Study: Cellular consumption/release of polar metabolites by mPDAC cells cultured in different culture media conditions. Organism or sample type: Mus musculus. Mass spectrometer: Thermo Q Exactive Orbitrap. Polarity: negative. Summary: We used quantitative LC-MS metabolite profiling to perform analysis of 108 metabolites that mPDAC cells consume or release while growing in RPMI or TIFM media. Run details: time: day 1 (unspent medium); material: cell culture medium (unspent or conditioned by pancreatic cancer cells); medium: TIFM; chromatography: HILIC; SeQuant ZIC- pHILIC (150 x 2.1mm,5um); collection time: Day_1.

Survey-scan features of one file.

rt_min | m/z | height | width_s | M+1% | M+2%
2.40 | 159.526 | 3.2e4 | 16 | - | -
2.40 | 164.979 | 3.1e4 | 8 | - | -
2.40 | 474.290 | 3.0e4 | 12 | - | -
2.40 | 132.031 | 2.6e4 | 24 | - | -
2.40 | 464.162 | 2.5e4 | 8 | - | -
2.42 | 159.471 | 4.1e4 | 5 | - | -
2.42 | 201.115 | 3.3e4 | 37 | - | -
2.44 | 149.996 | 4.7e4 | 89 | - | -
2.44 | 637.862 | 4.6e4 | 11 | - | -
2.44 | 553.729 | 3.6e4 | 5 | - | -
2.44 | 140.920 | 3.3e4 | 35 | - | -
2.44 | 127.012 | 3.1e4 | 12 | - | -
2.44 | 282.254 | 2.1e4 | 8 | - | -
2.44 | 506.354 | 2.1e4 | 18 | - | -
2.46 | 129.093 | 1.5e5 | 7 | - | -
2.46 | 171.104 | 3.9e4 | 18 | - | -
2.46 | 115.922 | 3.5e4 | 6 | - | -
2.46 | 229.110 | 2.7e4 | 8 | - | -
2.46 | 227.094 | 2.3e4 | 5 | - | -
2.46 | 208.075 | 1.9e4 | 7 | - | -
2.47 | 285.129 | 6.4e4 | 8 | - | -
2.47 | 154.089 | 5.8e4 | 26 | - | -
2.47 | 335.101 | 3.6e4 | 7 | - | -
2.47 | 231.126 | 3.0e4 | 8 | - | -
2.47 | 94.984 | 2.8e4 | 6 | - | -
2.47 | 262.147 | 2.7e4 | 7 | - | -
2.47 | 145.088 | 2.6e4 | 6 | - | -
2.47 | 226.110 | 2.5e4 | 19 | - | -
2.47 | 248.098 | 2.5e4 | 7 | - | -
2.47 | 163.063 | 2.3e4 | 7 | - | -
2.47 | 243.126 | 2.2e4 | 5 | - | -
2.49 | 207.014 | 1.6e5 | 11 | 13 | -
2.49 | 115.077 | 1.6e5 | 7 | - | -
2.49 | 149.062 | 6.8e4 | 7 | - | -
2.49 | 190.146 | 5.4e4 | 8 | - | -
2.49 | 172.072 | 4.0e4 | 10 | - | -
2.49 | 192.947 | 3.9e4 | 6 | - | -
2.49 | 185.029 | 3.6e4 | 6 | - | -
2.49 | 170.084 | 3.0e4 | 25 | - | -
2.49 | 103.041 | 2.8e4 | 12 | - | -
2.51 | 263.079 | 4.9e4 | 8 | - | -
2.51 | 215.094 | 4.0e4 | 10 | - | -
2.51 | 143.036 | 3.6e4 | 24 | - | -
2.51 | 144.963 | 2.8e4 | 7 | - | -
2.51 | 185.084 | 2.1e4 | 20 | - | -
2.51 | 300.123 | 2.0e4 | 7 | - | -
2.53 | 227.131 | 4.4e4 | 18 | - | -
2.53 | 142.052 | 3.8e4 | 17 | - | -
2.53 | 119.036 | 2.2e4 | 14 | - | -
2.55 | 184.063 | 4.1e4 | 26 | - | -
2.55 | 244.967 | 3.9e4 | 168 | - | -
2.59 | 76.971 | 1.2e5 | 20 | - | -
2.59 | 161.047 | 1.1e5 | 17 | - | -
2.59 | 145.050 | 4.8e4 | 11 | - | -
2.59 | 226.020 | 3.6e4 | 11 | - | -
2.59 | 146.047 | 3.3e4 | 26 | - | -
2.59 | 117.066 | 2.1e4 | 12 | - | -
2.59 | 140.979 | 1.9e4 | 42 | - | -
2.61 | 233.069 | 2.0e5 | 13 | - | -
2.61 | 239.999 | 3.2e4 | 14 | - | -
2.61 | 134.974 | 2.4e4 | 25 | - | -
2.61 | 865.178 | 2.3e4 | 14 | - | -
2.61 | 135.077 | 2.1e4 | 13 | - | -
2.61 | 329.057 | 2.0e4 | 10 | - | -
2.61 | 164.037 | 1.9e4 | 20 | - | -
2.63 | 407.035 | 1.8e5 | 14 | 15 | -
2.63 | 112.987 | 3.7e4 | 16 | - | -
2.63 | 118.928 | 3.2e4 | 53 | - | -
2.63 | 159.031 | 2.7e4 | 16 | - | -
2.63 | 115.922 | 2.4e4 | 12 | - | -
2.65 | 191.021 | 9.8e4 | 36 | - | -
2.65 | 154.949 | 7.3e4 | 37 | - | -
2.65 | 85.013 | 3.7e4 | 19 | - | -
2.65 | 337.901 | 2.6e4 | 31 | - | -
2.65 | 189.078 | 1.9e4 | 28 | - | -
2.67 | 310.905 | 3.2e4 | 29 | - | -
2.67 | 334.961 | 2.1e4 | 6 | - | -
2.69 | 76.971 | 1.2e5 | 10 | - | -
2.69 | 213.966 | 8.9e4 | 14 | - | -
2.69 | 135.046 | 4.4e4 | 14 | - | -
2.69 | 118.905 | 4.3e4 | 11 | - | -
2.69 | 203.004 | 4.2e4 | 11 | - | -
2.69 | 116.908 | 3.5e4 | 14 | - | -
2.69 | 242.009 | 3.4e4 | 12 | - | -
2.69 | 187.063 | 2.6e4 | 25 | - | -
2.69 | 162.895 | 2.3e4 | 12 | - | -
2.72 | 96.010 | 9.2e4 | 167 | - | -
2.72 | 138.021 | 2.6e4 | 12 | - | -
2.72 | 160.898 | 2.5e4 | 17 | - | -
2.72 | 195.090 | 2.2e4 | 11 | - | -
2.74 | 235.956 | 1.4e5 | 33 | - | -
2.74 | 174.956 | 7.4e4 | 42 | - | -
2.74 | 179.013 | 7.2e4 | 16 | - | -
2.74 | 171.014 | 5.4e4 | 14 | - | -
2.74 | 164.048 | 4.9e4 | 11 | - | -
2.74 | 210.933 | 4.8e4 | 37 | - | -
2.74 | 146.989 | 2.5e4 | 12 | - | -
2.74 | 137.026 | 2.2e4 | 31 | - | -
2.74 | 192.068 | 2.1e4 | 10 | - | -
2.74 | 199.956 | 2.0e4 | 21 | - | -
2.76 | 104.005 | 2.5e4 | 35 | - | -
2.76 | 376.894 | 1.9e4 | 22 | - | -
2.78 | 91.023 | 9.8e4 | 12 | - | -
2.78 | 196.905 | 9.3e4 | 46 | - | -
2.78 | 313.934 | 2.5e4 | 19 | - | -
2.80 | 173.959 | 1.1e5 | 37 | 16 | -
2.80 | 246.964 | 1.9e4 | 29 | - | -
2.82 | 232.927 | 9.9e4 | 34 | - | -
2.82 | 423.967 | 2.9e4 | 6 | - | -
2.82 | 103.016 | 2.0e4 | 42 | - | -
2.86 | 274.883 | 4.0e4 | 42 | - | -
2.86 | 414.879 | 3.2e4 | 33 | - | -
2.86 | 93.010 | 2.2e4 | 40 | - | -
2.86 | 307.122 | 2.2e4 | 25 | - | -
2.88 | 208.936 | 1.3e5 | 37 | - | -
2.88 | 76.971 | 1.1e5 | 8 | - | -
2.88 | 117.930 | 1.0e5 | 182 | - | -
2.90 | 139.065 | 8.1e4 | 15 | - | -
2.90 | 81.046 | 2.3e4 | 37 | - | -
2.92 | 196.912 | 3.3e4 | 47 | - | -
2.94 | 336.901 | 1.1e5 | 45 | - | -
2.96 | 254.884 | 6.1e4 | 36 | - | -
2.96 | 637.876 | 2.5e4 | 12 | - | -
2.96 | 398.876 | 2.2e4 | 41 | - | -
2.98 | 273.885 | 1.1e5 | 41 | - | -
2.98 | 350.864 | 6.5e4 | 33 | 26 | -
2.98 | 86.000 | 6.5e4 | 48 | - | -
2.98 | 499.153 | 2.6e4 | 33 | - | -
2.98 | 116.026 | 2.1e4 | 49 | - | -
3.00 | 252.886 | 4.6e4 | 40 | - | -
3.00 | 178.052 | 4.3e4 | 12 | - | -
3.02 | 423.925 | 3.0e4 | 10 | - | -
3.04 | 159.068 | 2.1e4 | 46 | - | -
3.06 | 80.917 | 3.7e4 | 58 | - | -
3.06 | 94.985 | 3.4e4 | 8 | - | -
3.06 | 194.942 | 2.1e4 | 52 | - | -
3.08 | 136.045 | 2.6e4 | 8 | - | -
3.08 | 194.057 | 2.6e4 | 15 | - | -
3.10 | 94.978 | 3.4e4 | 23 | - | -
3.12 | 104.004 | 2.1e4 | 12 | - | -
3.12 | 331.003 | 2.0e4 | 13 | - | -
3.12 | 350.359 | 1.9e4 | 7 | - | -
3.14 | 115.922 | 3.0e4 | 17 | - | -
3.16 | 197.105 | 1.2e5 | 13 | - | -
3.16 | 75.012 | 1.0e5 | 5 | - | -
3.16 | 115.005 | 3.9e4 | 15 | - | -
3.16 | 485.137 | 2.4e4 | 25 | - | -
3.18 | 152.004 | 3.8e4 | 5 | - | -
3.18 | 75.001 | 2.8e4 | 24 | - | -
3.18 | 74.999 | 2.1e4 | 12 | - | -
3.24 | 98.950 | 6.0e4 | 15 | - | -
3.24 | 159.471 | 3.4e4 | 41 | - | -
3.26 | 104.005 | 2.9e4 | 32 | - | -
3.30 | 188.988 | 6.3e4 | 18 | - | -
3.30 | 91.031 | 3.8e4 | 50 | - | -
3.30 | 164.985 | 3.8e4 | 35 | - | -
3.30 | 220.938 | 3.4e4 | 159 | - | -
3.32 | 115.922 | 3.4e4 | 11 | - | -
3.32 | 248.082 | 2.7e4 | 21 | - | -
3.32 | 340.206 | 2.0e4 | 24 | - | -
3.34 | 242.963 | 2.5e4 | 72 | - | -
3.36 | 75.019 | 2.0e4 | 13 | - | -
3.38 | 423.934 | 2.5e4 | 7 | - | -
3.40 | 75.016 | 7.4e4 | 14 | - | -
3.40 | 133.925 | 3.1e4 | 26 | - | -
3.42 | 281.251 | 4.2e4 | 18 | - | -
3.42 | 260.131 | 2.9e4 | 16 | - | -
3.42 | 130.932 | 2.9e4 | 6 | - | -
3.42 | 75.026 | 2.3e4 | 8 | - | -
3.42 | 239.062 | 2.1e4 | 14 | - | -
3.42 | 152.073 | 2.0e4 | 11 | - | -
3.44 | 132.925 | 2.3e5 | 75 | - | -
3.44 | 143.109 | 1.1e5 | 25 | - | -
3.44 | 423.957 | 3.0e4 | 6 | - | -
3.44 | 334.980 | 2.0e4 | 7 | - | -
3.44 | 136.045 | 1.9e4 | 23 | - | -
3.46 | 108.997 | 2.3e5 | 18 | - | -
3.46 | 163.114 | 1.5e5 | 19 | 13 | -
3.46 | 154.089 | 1.1e5 | 12 | - | -
3.46 | 115.077 | 1.0e5 | 7 | - | -
3.46 | 165.042 | 2.6e4 | 11 | - | -
3.46 | 211.100 | 2.0e4 | 39 | - | -
3.46 | 523.377 | 1.9e4 | 81 | - | -
3.48 | 124.008 | 1.2e5 | 20 | - | -
3.48 | 75.016 | 4.0e4 | 26 | - | -
3.48 | 115.922 | 2.7e4 | 11 | - | -
3.48 | 149.062 | 2.6e4 | 8 | - | -
3.48 | 553.747 | 2.1e4 | 7 | - | -
3.48 | 171.014 | 1.9e4 | 11 | - | -
3.50 | 135.046 | 1.7e5 | 6 | 9 | -
3.50 | 164.048 | 1.6e5 | 6 | 20 | -
3.50 | 131.072 | 4.6e4 | 7 | - | -
3.50 | 285.129 | 4.4e4 | 6 | - | -
3.50 | 171.068 | 4.2e4 | 8 | - | -
3.50 | 336.330 | 3.2e4 | 30 | - | -
3.50 | 157.088 | 3.0e4 | 8 | - | -
3.50 | 189.079 | 2.6e4 | 12 | - | -
3.50 | 226.020 | 2.5e4 | 7 | - | -
3.50 | 238.111 | 2.5e4 | 35 | - | -
3.50 | 167.120 | 2.3e4 | 10 | - | -
3.50 | 185.084 | 2.0e4 | 8 | - | -
3.52 | 307.122 | 1.4e5 | 7 | - | -
3.52 | 407.036 | 1.2e5 | 10 | 20 | -
3.52 | 161.047 | 1.1e5 | 7 | - | -
3.52 | 475.161 | 6.1e4 | 6 | - | -
3.52 | 192.068 | 5.8e4 | 7 | - | -
3.52 | 133.088 | 5.5e4 | 6 | - | -
3.52 | 372.160 | 4.3e4 | 6 | - | -
3.52 | 158.084 | 3.9e4 | 7 | - | -
3.52 | 129.078 | 3.2e4 | 5 | - | -
3.52 | 143.073 | 3.0e4 | 13 | - | -
3.52 | 123.057 | 2.7e4 | 6 | - | -
3.52 | 209.047 | 2.6e4 | 5 | - | -
3.52 | 215.116 | 2.6e4 | 11 | - | -
3.52 | 346.092 | 2.5e4 | 7 | - | -
3.52 | 183.029 | 2.2e4 | 6 | - | -
3.52 | 187.063 | 2.0e4 | 8 | - | -
3.52 | 662.408 | 2.0e4 | 8 | - | -
3.54 | 101.062 | 5.7e4 | 6 | - | -
3.54 | 164.901 | 4.2e4 | 6 | - | -
3.54 | 122.039 | 3.4e4 | 6 | - | -
3.54 | 178.967 | 3.2e4 | 7 | - | -
3.54 | 321.012 | 2.8e4 | 7 | - | -
3.54 | 187.075 | 2.3e4 | 5 | - | -
3.54 | 277.062 | 2.2e4 | 7 | - | -
3.54 | 147.068 | 2.1e4 | 6 | - | -
3.54 | 323.010 | 2.1e4 | 8 | - | -
3.54 | 103.041 | 2.1e4 | 13 | - | -
3.56 | 178.053 | 2.7e5 | 7 | 8 | -
3.56 | 162.904 | 5.3e4 | 7 | - | -
3.56 | 304.081 | 5.3e4 | 8 | - | -
3.56 | 285.075 | 4.1e4 | 6 | - | -
3.56 | 159.470 | 3.7e4 | 10 | - | -
3.56 | 157.052 | 3.6e4 | 10 | - | -
3.56 | 637.870 | 3.4e4 | 25 | - | -
3.56 | 350.362 | 2.0e4 | 62 | - | -
3.58 | 190.056 | 4.6e4 | 7 | - | -
3.58 | 194.078 | 4.3e4 | 7 | - | -
3.58 | 94.985 | 3.3e4 | 8 | - | -
3.58 | 423.932 | 3.1e4 | 8 | - | -
3.58 | 440.876 | 2.0e4 | 88 | - | -
3.60 | 188.037 | 1.2e5 | 8 | - | -
3.60 | 368.024 | 2.7e4 | 7 | - | -
3.62 | 194.057 | 2.6e5 | 8 | - | -
3.62 | 143.917 | 2.0e5 | 22 | - | -
3.62 | 125.901 | 1.1e5 | 19 | - | -
3.62 | 127.898 | 9.7e4 | 19 | - | -
3.62 | 132.869 | 5.1e4 | 14 | - | -
3.62 | 150.067 | 3.8e4 | 7 | - | -
3.62 | 207.832 | 3.0e4 | 12 | - | -
3.62 | 187.907 | 2.9e4 | 17 | - | -
3.62 | 207.109 | 2.5e4 | 11 | - | -
3.64 | 114.937 | 1.2e5 | 14 | - | -
3.64 | 203.836 | 7.5e4 | 12 | - | -
3.64 | 116.935 | 5.5e4 | 16 | - | -
3.64 | 268.052 | 5.2e4 | 11 | - | -
3.64 | 216.832 | 3.3e4 | 12 | - | -
3.64 | 75.004 | 3.3e4 | 28 | - | -
3.66 | 194.870 | 1.5e5 | 13 | - | -
3.66 | 214.835 | 9.6e4 | 13 | - | -
3.66 | 212.837 | 7.7e4 | 13 | - | -
3.66 | 205.834 | 6.7e4 | 11 | - | -
3.66 | 130.932 | 6.3e4 | 19 | - | -
3.66 | 169.851 | 5.8e4 | 17 | - | -
3.66 | 167.853 | 3.8e4 | 18 | - | -
3.66 | 189.042 | 3.3e4 | 8 | - | -
3.66 | 293.109 | 3.0e4 | 12 | - | -
3.66 | 175.063 | 2.6e4 | 13 | - | -
3.66 | 134.866 | 2.6e4 | 17 | - | -
3.66 | 334.948 | 2.0e4 | 10 | - | -
3.68 | 196.869 | 1.4e5 | 12 | - | -
3.68 | 107.935 | 1.4e5 | 18 | - | -
3.68 | 195.062 | 1.1e5 | 11 | - | -
3.68 | 637.886 | 2.6e4 | 19 | - | -
3.70 | 117.057 | 5.3e4 | 14 | - | -
3.70 | 263.079 | 3.6e4 | 14 | - | -
3.70 | 132.930 | 3.4e4 | 17 | - | -
3.70 | 198.867 | 3.1e4 | 12 | - | -
3.72 | 75.012 | 6.6e4 | 19 | - | -
3.72 | 114.903 | 3.9e4 | 10 | - | -
3.72 | 233.976 | 2.4e4 | 33 | - | -
3.74 | 242.015 | 1.1e5 | 11 | - | -
3.74 | 144.917 | 2.7e4 | 18 | - | -
3.76 | 91.031 | 3.8e4 | 45 | - | -
3.76 | 229.041 | 3.2e4 | 11 | - | -
3.76 | 141.925 | 3.1e4 | 13 | - | -
3.78 | 76.971 | 1.3e5 | 46 | - | -
3.78 | 206.050 | 5.2e4 | 11 | - | -
3.78 | 180.071 | 3.5e4 | 22 | - | -
3.80 | 146.029 | 5.5e4 | 12 | - | -
3.80 | 94.973 | 2.3e4 | 23 | - | -
3.82 | 176.040 | 2.5e5 | 13 | 7 | 4
3.82 | 298.916 | 7.5e4 | 111 | - | -
3.82 | 114.021 | 3.3e4 | 12 | - | -
3.82 | 350.007 | 3.3e4 | 8 | - | -
3.84 | 101.025 | 2.3e5 | 11 | 5 | -
3.84 | 298.959 | 1.5e5 | 10 | - | -
3.86 | 105.001 | 9.9e4 | 240 | - | -
3.86 | 141.925 | 3.3e4 | 6 | - | -
3.86 | 130.932 | 2.8e4 | 11 | - | -
3.88 | 376.937 | 2.8e4 | 10 | - | -
3.88 | 126.988 | 2.2e4 | 12 | - | -
3.90 | 76.971 | 1.3e5 | 7 | - | -
3.90 | 205.094 | 3.5e4 | 12 | - | -
3.90 | 169.001 | 2.9e4 | 17 | - | -
3.90 | 133.015 | 2.4e4 | 60 | - | -
3.92 | 320.898 | 4.0e4 | 55 | - | -
3.92 | 159.474 | 3.0e4 | 11 | - | -
3.94 | 153.983 | 1.9e5 | 12 | - | -
3.94 | 183.068 | 1.3e5 | 15 | - | -
3.94 | 125.901 | 4.7e4 | 17 | - | -
3.94 | 379.147 | 3.8e4 | 15 | - | -
3.96 | 159.068 | 4.2e4 | 22 | - | -
3.96 | 513.169 | 2.0e4 | 24 | - | -
3.98 | 134.974 | 2.6e4 | 73 | - | -
4.02 | 141.925 | 3.9e4 | 10 | - | -
4.02 | 290.896 | 1.9e4 | 42 | - | -
4.04 | 76.971 | 1.3e5 | 12 | - | -
4.04 | 191.058 | 1.2e5 | 15 | - | -
4.04 | 147.068 | 1.1e5 | 11 | - | -
4.04 | 137.942 | 3.1e4 | 39 | - | -
4.06 | 192.090 | 3.7e4 | 15 | - | -
4.06 | 138.069 | 3.4e4 | 12 | - | -
4.08 | 267.093 | 2.4e5 | 13 | 14 | -
4.08 | 77.015 | 6.4e4 | 63 | - | -
4.08 | 168.068 | 3.0e4 | 13 | - | -
4.10 | 277.966 | 3.9e4 | 40 | - | -
4.10 | 128.998 | 3.3e4 | 35 | - | -
4.10 | 159.475 | 3.2e4 | 22 | - | -
4.10 | 115.077 | 2.8e4 | 23 | - | -
4.12 | 87.046 | 3.5e4 | 19 | - | -
4.12 | 193.102 | 3.1e4 | 18 | - | -
4.12 | 151.008 | 2.3e4 | 13 | - | -
4.14 | 115.004 | 2.6e4 | 17 | - | -
4.17 | 307.960 | 2.1e4 | 6 | - | -
4.19 | 85.030 | 6.8e4 | 30 | - | -
4.19 | 141.925 | 3.1e4 | 5 | - | -
4.19 | 145.052 | 2.8e4 | 10 | - | -
4.19 | 93.047 | 2.4e4 | 7 | - | -
4.19 | 119.977 | 2.1e4 | 8 | - | -
4.21 | 94.978 | 4.1e4 | 11 | - | -
4.21 | 113.000 | 3.0e4 | 22 | - | -
4.21 | 125.901 | 2.5e4 | 7 | - | -
4.23 | 133.993 | 2.1e5 | 12 | - | -
4.25 | 358.884 | 2.9e4 | 93 | - | -
4.29 | 163.092 | 3.6e4 | 12 | - | -
4.29 | 141.925 | 3.4e4 | 7 | - | -
4.29 | 284.988 | 3.2e4 | 17 | - | -
4.29 | 131.495 | 3.0e4 | 12 | - | -
4.29 | 145.985 | 2.8e4 | 15 | - | -
4.31 | 423.932 | 3.6e4 | 12 | - | -
4.31 | 137.942 | 2.9e4 | 44 | - | -
4.33 | 151.014 | 8.0e4 | 12 | - | -
4.33 | 228.934 | 5.6e4 | 109 | - | -
4.33 | 80.918 | 3.1e4 | 39 | - | -
4.33 | 423.922 | 3.1e4 | 6 | - | -
4.33 | 865.184 | 2.0e4 | 18 | - | -
4.35 | 112.018 | 1.0e5 | 10 | - | -
4.35 | 194.048 | 8.2e4 | 11 | - | -
4.35 | 357.104 | 3.7e4 | 18 | - | -
4.35 | 115.005 | 3.5e4 | 10 | - | -
4.35 | 192.035 | 3.5e4 | 29 | - | -
4.35 | 162.962 | 3.2e4 | 35 | - | -
4.35 | 78.920 | 2.9e4 | 33 | - | -
4.37 | 115.034 | 4.3e4 | 10 | - | -
4.37 | 172.996 | 3.5e4 | 8 | - | -
4.37 | 133.003 | 2.4e4 | 6 | - | -
4.37 | 553.691 | 2.0e4 | 8 | - | -
4.37 | 523.371 | 1.9e4 | 21 | - | -
4.39 | 212.004 | 7.7e4 | 13 | - | -
4.39 | 141.925 | 3.9e4 | 5 | - | -
4.39 | 207.089 | 2.2e4 | 12 | - | -
4.41 | 90.029 | 4.4e4 | 15 | - | -
4.41 | 126.954 | 3.3e4 | 8 | - | -
4.41 | 81.142 | 2.0e4 | 5 | - | -
4.43 | 255.994 | 2.3e4 | 16 | - | -
4.45 | 378.035 | 3.6e4 | 13 | - | -
4.45 | 136.992 | 3.3e4 | 15 | - | -
4.45 | 115.004 | 2.8e4 | 7 | - | -
4.45 | 423.940 | 2.2e4 | 13 | - | -
4.45 | 197.825 | 2.0e4 | 7 | - | -
4.47 | 159.475 | 3.5e4 | 6 | - | -
4.47 | 637.898 | 3.2e4 | 47 | - | -
4.47 | 133.648 | 2.2e4 | 8 | - | -
4.47 | 104.004 | 2.1e4 | 13 | - | -
4.49 | 77.015 | 5.3e4 | 12 | - | -
4.49 | 183.029 | 3.0e4 | 8 | - | -
4.49 | 480.869 | 2.0e4 | 52 | - | -
4.51 | 144.050 | 1.9e5 | 16 | - | -
4.51 | 76.971 | 1.5e5 | 34 | - | -
4.51 | 281.110 | 7.0e4 | 13 | - | -
4.51 | 159.478 | 3.6e4 | 21 | - | -
4.53 | 335.014 | 7.5e4 | 15 | - | -
4.53 | 115.004 | 2.6e4 | 7 | - | -
4.53 | 290.896 | 2.0e4 | 49 | - | -
4.55 | 181.102 | 1.5e5 | 15 | - | -
4.55 | 141.925 | 4.3e4 | 33 | - | -
4.55 | 188.067 | 3.4e4 | 22 | - | -
4.55 | 134.048 | 3.3e4 | 12 | - | -
4.57 | 330.864 | 2.0e4 | 33 | - | -
